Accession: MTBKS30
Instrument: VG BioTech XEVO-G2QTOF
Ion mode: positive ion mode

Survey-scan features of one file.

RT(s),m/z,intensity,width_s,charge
435,186.950,1.9e2,1,-
435,251.204,1.5e2,4,-
435,185.154,1.3e2,4,-
435,98.983,1.2e2,3,-
435,181.156,1.2e2,3,-
435,113.017,2.8e2,4,-
435,130.006,2.2e2,1,-
435,195.993,2.1e2,3,-
435,171.143,1.7e2,2,-
435,211.170,1.6e2,2,-
435,182.958,1.4e2,2,-
435,182.986,1.4e2,4,-
435,251.199,1.2e2,2,-
436,190.952,1.3e2,3,-
436,190.960,1.7e2,5,-
436,295.228,1.3e2,3,-
437,153.127,2.1e2,3,-
437,171.150,1.3e2,2,-
438,91.504,1.5e2,4,-
438,130.047,1.5e2,2,-
438,293.206,1.3e2,4,-
438,147.929,1.6e2,4,-
439,90.507,2.8e2,2,-
439,253.221,1.5e2,1,-
439,156.989,1.8e2,2,-
439,171.991,1.6e2,3,-
439,113.016,2.2e2,4,-
439,167.142,1.4e2,2,-
439,149.927,1.3e2,2,-
440,149.933,1.9e2,7,-
440,293.211,1.4e2,1,-
440,153.125,2.4e2,1,-
440,130.009,2.2e2,2,-
440,228.274,1.6e2,4,-
440,141.981,2.6e2,5,-
440,181.158,1.2e2,4,-
441,131.532,1.6e2,1,-
441,223.989,2.1e2,2,-
441,499.250,1.3e2,2,-
441,499.231,2.4e2,2,-
441,163.041,3.0e2,8,-
441,188.957,2.1e2,6,-
441,171.136,1.6e2,2,-
442,230.249,1.8e2,5,-
442,251.141,1.4e2,2,-
442,253.217,2.6e2,1,-
442,130.970,1.5e2,2,-
442,110.520,1.2e2,3,-
442,153.127,3.7e2,4,-
442,223.986,1.8e2,1,-
442,165.983,1.6e2,4,-
442,251.191,1.2e2,2,-
443,190.956,2.1e2,3,-
443,186.952,1.9e2,2,-
443,211.169,1.5e2,2,-
444,131.532,1.7e2,2,-
444,197.150,1.3e2,2,-
444,130.967,2.1e2,1,-
444,110.020,2.9e2,1,-
444,91.505,1.8e2,5,-
444,143.960,1.4e2,2,-
445,158.003,4.1e2,12,-
445,163.039,1.9e2,5,-
445,90.505,3.6e2,7,-
445,140.994,2.2e2,2,-
445,195.993,1.7e2,4,-
445,165.985,1.5e2,4,-
445,130.005,1.8e2,3,-
445,223.991,1.6e2,4,-
445,197.149,1.4e2,1,-
445,112.517,1.3e2,3,-
446,147.932,2.4e2,6,-
446,253.214,2.2e2,2,-
446,539.266,1.7e2,3,-
446,153.129,1.9e2,4,-
446,130.050,1.8e2,3,-
448,433.326,2.4e2,3,-
448,156.988,1.8e2,3,-
448,199.165,1.2e2,7,-
449,163.035,1.9e2,4,-
449,110.022,3.4e2,3,-
449,156.992,1.3e2,4,-
449,186.956,2.1e2,4,-
449,174.959,1.2e2,2,-
450,188.960,2.9e2,4,-
450,171.147,2.6e2,2,-
450,512.308,1.5e2,2,-
450,171.994,1.2e2,2,-
450,186.984,1.7e2,3,-
450,154.989,1.4e2,2,-
450,182.961,1.3e2,6,-
450,387.180,2.0e2,2,-
450,169.974,2.0e2,6,-
450,425.144,1.3e2,1,-
451,450.230,2.7e2,2,-
451,130.053,1.3e2,1,-
451,251.206,1.3e2,2,-
451,112.519,1.9e2,4,-
451,101.071,1.4e2,1,-
451,149.025,4.0e2,1,-
